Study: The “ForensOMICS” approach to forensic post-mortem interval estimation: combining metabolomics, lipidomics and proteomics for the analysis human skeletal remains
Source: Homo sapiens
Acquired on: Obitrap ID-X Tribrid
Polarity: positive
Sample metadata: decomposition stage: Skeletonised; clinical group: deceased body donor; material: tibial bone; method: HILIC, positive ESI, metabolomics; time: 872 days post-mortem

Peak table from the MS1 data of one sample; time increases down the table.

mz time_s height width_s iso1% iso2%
592.753 563 3.4e4 4 - -
442.193 564 8.6e4 4 - -
529.297 564 6.5e4 4 27 -
129.102 564 5.1e4 7 - -
329.181 564 4.9e4 5 - -
126.055 565 2.7e5 3 - -
472.276 565 4.0e4 4 29 -
126.022 567 2.6e5 2 - -
441.935 567 4.6e4 4 - -
174.123 567 3.6e4 4 - -
169.985 568 3.6e5 4 - -
305.960 568 1.7e5 4 - -
148.004 568 5.9e4 4 - -
237.973 568 5.8e4 4 - -
509.922 568 5.0e4 5 - -
373.948 568 4.9e4 4 - -
539.245 568 4.8e4 7 - -
267.142 568 4.6e4 6 - -
316.982 568 3.8e4 3 - -
400.219 568 3.5e4 5 - -
286.187 568 6.6e4 5 - -
197.628 569 3.4e4 13 - -
272.160 569 6.0e4 6 - -
471.255 569 3.9e4 5 - -
566.887 570 8.2e4 13 - -
173.459 570 6.0e4 5 - -
420.885 571 4.2e4 23 - -
488.871 571 3.9e4 15 - -
556.858 571 3.6e4 9 - -
175.107 572 4.0e4 4 - -
130.159 573 2.7e5 11 - -
294.938 573 8.5e4 25 - -
660.483 573 8.1e4 4 - -
623.953 573 7.1e4 20 - -
165.063 573 6.3e4 4 - -
356.909 573 6.0e4 40 - -
879.609 573 4.2e4 2 - -
819.509 573 4.1e4 3 - -
336.164 573 4.1e4 4 - -
508.659 573 3.8e4 2 - -
548.726 573 3.7e4 17 - -
756.533 573 3.5e4 11 - -
218.919 573 3.5e4 24 - -
198.120 573 3.4e4 6 - -
158.964 573 1.9e5 25 - -
498.900 573 1.3e5 13 9 -
492.883 573 4.7e4 21 - -
634.874 573 4.6e4 10 - -
702.862 573 4.0e4 11 - -
352.897 573 3.8e4 17 - -
124.087 573 3.7e4 7 - -
430.913 574 1.9e5 14 - -
288.921 574 1.9e5 109 - -
362.926 574 1.6e5 15 - -
216.922 574 9.5e4 25 - -
424.896 574 6.6e4 24 - -
127.050 574 5.1e4 6 - -
258.131 575 9.6e4 4 - -
265.126 577 6.9e4 5 - -
548.392 577 4.9e4 2 - -
523.334 577 3.6e4 5 - -
621.392 579 5.5e4 2 - -
572.431 579 4.8e4 6 - -
421.856 579 4.0e4 28 - -
412.219 579 3.6e4 5 - -
126.055 580 3.3e5 14 - -
306.894 580 6.7e4 45 - -
353.869 580 4.4e4 42 - -
184.888 580 3.5e4 31 - -
302.170 581 3.6e4 9 - -
643.405 582 5.5e4 12 - -
592.753 582 4.3e4 6 - -
734.520 582 3.7e4 9 - -
769.545 583 1.3e5 17 - -
356.192 583 7.6e4 5 - -
378.175 583 5.6e4 3 - -
594.444 583 5.6e4 7 - -
836.086 583 4.5e4 13 - -
552.351 583 4.5e4 5 - -
904.691 583 4.5e4 48 - -
328.197 583 3.7e4 6 - -
259.151 584 7.0e4 3 - -
755.529 585 7.2e4 16 - -
665.418 585 6.0e4 8 - -
173.459 585 5.7e4 6 - -
535.901 585 3.9e4 14 - -
568.733 585 3.8e4 5 - -
396.224 585 3.7e4 6 - -
483.376 585 3.6e4 7 - -
567.361 585 3.3e4 19 - -
122.081 586 4.1e4 5 - -
118.086 587 3.7e5 94 - -
615.454 587 2.4e5 7 37 -
260.160 587 2.3e5 3 7 -
593.441 587 2.0e5 29 55 -
681.492 587 1.9e5 55 40 -
703.506 587 1.9e5 17 - -
520.332 587 1.6e5 36 - -
659.982 587 1.5e5 36 - -
637.969 587 1.4e5 49 54 -
770.047 587 1.3e5 6 53 -
748.034 587 1.3e5 17 54 -
623.451 587 1.3e5 7 - -
726.021 587 1.2e5 40 - -
527.402 587 1.2e5 17 - -
689.490 587 1.0e5 7 33 -
733.517 587 9.6e4 9 - -
667.477 587 9.4e4 40 79 -
328.232 587 9.4e4 7 - -
601.438 587 9.2e4 32 78 -
557.412 587 9.1e4 24 - -
372.259 587 9.0e4 7 - -
792.060 587 8.0e4 18 56 -
645.966 587 7.9e4 7 - -
535.399 587 7.5e4 20 - -
756.031 587 7.4e4 4 - -
712.006 587 7.2e4 3 68 -
240.180 587 6.9e4 8 - -
813.571 587 6.7e4 27 100 -
315.166 587 6.7e4 4 - -
709.444 587 6.3e4 2 60 -
460.311 587 6.1e4 7 - -
753.972 587 5.7e4 2 - -
304.299 587 5.3e4 6 - -
665.919 587 5.3e4 2 - -
523.000 587 5.2e4 2 - -
687.431 587 5.0e4 19 - -
777.543 587 4.8e4 10 100 -
857.596 587 4.8e4 7 100 -
505.890 587 4.8e4 5 33 -
548.392 587 4.7e4 7 - -
772.613 587 4.7e4 4 - -
504.337 587 4.7e4 4 - -
578.077 587 4.6e4 7 - -
799.555 587 4.5e4 4 - -
621.893 587 4.5e4 2 - -
740.462 587 4.5e4 7 - -
270.144 587 4.2e4 3 - -
880.112 587 4.1e4 2 - -
775.483 587 4.0e4 5 - -
592.418 587 4.0e4 4 - -
493.649 587 3.9e4 15 - -
643.906 587 3.8e4 14 - -
555.353 587 3.7e4 4 - -
550.418 587 3.6e4 8 - -
565.360 587 3.6e4 10 - -
184.122 587 3.6e4 18 - -
832.634 587 3.4e4 4 - -
132.076 588 1.8e5 5 - -
244.129 589 2.5e5 4 10 -
285.155 589 1.0e5 3 - -
416.285 589 9.1e4 8 - -
579.425 589 8.7e4 19 - -
307.137 589 5.6e4 4 - -
266.110 589 5.6e4 3 - -
188.103 589 4.9e4 5 - -
948.717 589 4.7e4 10 - -
210.084 589 4.2e4 4 - -
992.743 589 4.1e4 3 - -
552.685 589 3.7e4 9 - -
178.122 589 3.7e4 28 - -
728.587 589 3.7e4 3 - -
753.469 589 3.7e4 3 - -
668.481 589 3.4e4 20 - -
130.159 590 3.1e5 15 - -
341.181 590 2.0e5 5 18 -
300.166 590 3.7e4 3 - -
548.726 590 3.6e4 6 - -
549.916 593 7.4e4 38 - -
126.055 595 3.6e5 11 - -
125.986 596 1.5e5 23 - -
704.008 596 1.5e5 36 - -
174.459 596 1.2e5 8 28 -
220.934 596 1.0e5 84 - -
711.504 596 1.0e5 9 - -
689.992 596 8.8e4 26 - -
527.903 596 7.1e4 9 - -
533.717 596 5.7e4 3 - -
469.240 596 5.5e4 5 - -
563.068 596 4.9e4 3 - -
609.388 596 4.2e4 2 - -
256.151 596 4.1e4 11 41 -
731.457 596 4.0e4 29 - -
190.794 596 4.0e4 5 - -
646.467 596 3.9e4 2 - -
624.455 596 3.9e4 4 - -
299.171 596 3.5e4 3 - -
141.958 597 1.3e5 6 - -
182.985 597 7.0e4 7 - -
159.969 597 5.2e4 4 - -
168.074 599 5.5e4 4 - -
125.986 599 1.7e5 4 - -
324.946 599 8.2e4 5 - -
398.203 599 8.0e4 5 14 -
359.192 599 5.5e4 4 - -
189.123 599 4.9e4 5 - -
389.971 599 4.3e4 4 - -
324.164 599 3.8e4 5 - -
392.934 599 3.6e4 5 - -
253.127 600 8.2e4 3 - -
315.177 600 5.0e4 4 - -
367.989 600 3.4e4 4 - -
357.177 601 4.0e4 5 - -
615.956 602 1.2e5 28 - -
372.188 602 9.4e4 4 - -
173.460 602 8.3e4 5 - -
726.523 602 6.9e4 6 - -
835.584 602 5.1e4 6 - -
531.253 602 4.9e4 2 - -
301.150 604 9.5e4 4 13 -
125.986 605 1.4e5 6 - -
303.883 605 3.7e4 15 - -
494.811 605 3.4e4 8 - -
132.065 606 4.9e4 10 - -
130.159 607 3.3e5 7 - -
173.459 607 5.9e4 6 - -
424.896 607 4.2e4 20 - -
830.406 607 3.7e4 5 44 -
353.869 607 3.5e4 22 - -
773.385 609 7.3e4 5 49 -
145.097 609 2.3e5 131 - -
244.129 609 8.2e4 6 - -
513.386 609 7.0e4 3 - -
130.159 611 3.0e5 3 - -
159.076 611 1.2e5 4 13 -
414.198 611 3.7e4 4 - -
189.134 612 5.1e4 5 - -
159.160 613 2.3e5 4 10 -
116.070 614 4.6e4 11 - -
173.092 614 1.9e5 5 10 -
217.055 614 3.7e4 4 - -
229.118 615 1.0e5 5 10 -
126.055 616 4.4e5 6 - -
244.084 616 3.7e4 4 - -
286.139 618 5.9e4 8 - -
300.004 620 4.1e4 8 - -
130.159 620 3.1e5 3 - -
164.029 620 1.3e5 6 - -
120.065 620 5.4e4 4 - -
164.920 620 5.2e4 13 - -
322.148 620 5.1e4 4 - -
383.192 620 4.7e4 7 - -
127.086 620 4.0e4 232 - -
173.459 622 4.6e4 4 - -
191.466 623 4.4e4 5 - -
145.170 624 1.9e5 5 9 -
285.155 625 4.7e4 4 - -
156.149 628 6.7e4 4 - -
130.159 629 2.8e5 6 - -
189.086 629 5.0e4 4 - -
141.958 630 8.9e4 2 - -
182.985 630 4.2e4 7 - -
246.155 630 4.2e4 4 - -
365.105 634 5.4e4 4 - -
130.159 636 2.7e5 8 - -
501.245 636 1.1e5 5 28 -
191.102 636 3.6e4 5 - -
258.109 640 1.1e5 4 - -
191.040 642 6.2e4 6 - -
130.050 643 7.9e4 6 - -
166.053 643 7.1e4 7 - -
198.123 643 2.5e5 4 10 -
147.076 643 6.2e4 5 - -
154.134 643 4.1e4 4 - -
285.203 643 3.5e4 4 - -
130.159 645 2.4e5 3 - -
141.958 645 8.5e4 3 - -
112.087 646 4.4e4 7 - -
150.013 648 4.2e4 5 - -
188.175 649 1.4e5 4 - -
173.458 649 6.9e4 3 - -
379.209 649 4.7e4 5 - -
141.958 650 1.0e5 2 - -
182.985 650 7.0e4 2 - -
173.461 650 4.6e4 6 - -
159.969 650 3.9e4 4 - -
130.159 651 2.8e5 5 - -
558.266 651 1.0e5 5 24 -
521.771 652 3.6e4 6 - -
130.159 653 2.3e5 2 - -
303.883 653 1.2e5 16 - -
494.811 653 8.5e4 6 - -
471.795 653 6.3e4 6 - -
198.085 657 4.8e4 5 - -
118.086 658 3.1e5 23 - -
432.280 658 2.1e5 70 21 -
476.306 658 1.8e5 14 - -
184.985 658 1.6e5 16 - -
725.519 658 1.6e5 9 41 -
747.532 658 1.4e5 11 - -
159.076 658 1.2e5 4 - -
564.358 658 1.1e5 13 - -
571.930 658 1.1e5 4 40 -
608.384 658 9.0e4 39 41 -
176.103 658 7.2e4 4 - -
704.509 658 7.0e4 7 - -
284.206 658 6.5e4 8 - -
835.585 658 6.4e4 4 63 -
186.981 658 6.3e4 14 - -
173.461 658 6.3e4 3 - -
143.959 658 6.3e4 6 - -
696.436 658 6.2e4 12 39 -
712.005 658 5.9e4 9 86 -
682.496 658 5.1e4 11 - -
552.351 658 4.5e4 3 - -
770.548 658 4.5e4 6 78 -
557.913 658 4.0e4 15 - -
533.717 658 3.9e4 10 111 -
131.129 658 3.9e4 3 - -
508.325 658 3.8e4 4 - -
567.026 658 3.7e4 5 - -
653.413 658 3.5e4 2 - -
141.983 658 3.5e4 22 - -
592.753 658 3.3e4 5 - -
637.467 659 2.0e5 123 - -
645.464 659 1.2e5 8 - -
791.559 659 9.5e4 6 - -
523.000 659 7.4e4 3 - -
579.927 659 6.0e4 7 - -
755.529 659 5.8e4 11 - -
687.933 659 5.5e4 4 - -
401.262 659 4.8e4 2 - -
740.463 659 4.8e4 4 29 -
493.650 659 4.7e4 5 - -
709.443 659 4.4e4 13 - -
521.335 659 4.2e4 14 - -
860.665 659 4.0e4 3 - -
799.557 659 4.0e4 2 - -
753.470 659 3.9e4 4 68 -
734.521 659 3.9e4 3 - -
578.078 659 3.8e4 4 - -
857.597 659 3.6e4 9 - -
592.390 659 3.4e4 3 - -
130.159 663 2.6e5 4 - -
220.150 664 7.6e4 7 42 -
659.480 668 2.2e5 9 - -
549.415 668 1.2e5 22 - -
652.410 668 7.0e4 44 - -
665.417 668 5.7e4 4 - -
756.031 668 4.8e4 11 - -
535.901 668 4.5e4 7 - -
548.363 668 4.5e4 2 - -
599.378 668 4.4e4 2 - -
775.483 668 3.7e4 8 - -
577.365 668 3.4e4 8 35 -
293.898 668 3.4e4 56 - -
306.892 669 5.8e4 26 - -
646.467 669 4.6e4 3 - -
125.986 671 3.1e5 46 - -
130.159 671 3.0e5 10 - -
141.958 671 1.7e5 3 - -
182.985 671 7.2e4 3 - -
505.389 671 6.2e4 22 - -
792.560 671 5.1e4 3 - -
523.334 671 4.8e4 3 - -
477.309 671 3.9e4 27 - -
592.418 671 3.7e4 3 - -
571.428 672 1.6e5 31 - -
681.994 672 1.4e5 8 - -
734.019 672 6.0e4 3 - -
365.105 672 5.8e4 4 - -
513.888 672 4.0e4 3 - -
173.459 673 4.8e4 8 - -
548.727 673 4.1e4 7 - -
537.675 673 3.5e4 9 - -
433.092 673 3.5e4 3 - -
188.150 674 1.0e5 6 - -
130.159 675 2.7e5 7 - -
173.459 678 4.4e4 5 - -
581.702 678 3.3e4 7 - -
182.985 679 3.9e4 5 - -
577.743 681 3.4e4 7 - -
130.159 683 2.9e5 3 - -
621.893 683 3.5e4 4 - -
125.986 686 2.8e5 18 - -
643.404 686 5.1e4 6 - -
491.373 686 3.6e4 16 - -
141.958 690 1.3e5 4 - -
130.159 691 3.0e5 13 - -
563.401 691 5.4e4 7 - -
508.659 691 3.5e4 6 - -
182.985 696 6.1e4 6 - -
343.875 696 6.1e4 18 - -
389.257 701 3.5e4 6 - -
141.958 702 1.6e5 3 - -
182.985 702 7.1e4 3 - -
159.969 702 5.5e4 3 - -
130.159 704 2.9e5 7 - -
621.391 704 4.5e4 2 - -
202.227 708 5.0e4 8 - -
139.988 710 8.8e4 7 - -
140.995 710 5.0e4 7 - -
161.969 710 4.7e4 11 - -
130.159 712 2.7e5 7 - -
523.000 712 4.3e4 3 - -
124.087 712 3.7e4 3 - -
141.958 713 6.9e4 3 - -
174.135 716 6.0e4 5 - -
130.159 719 2.3e5 6 - -
350.892 725 3.8e4 53 - -
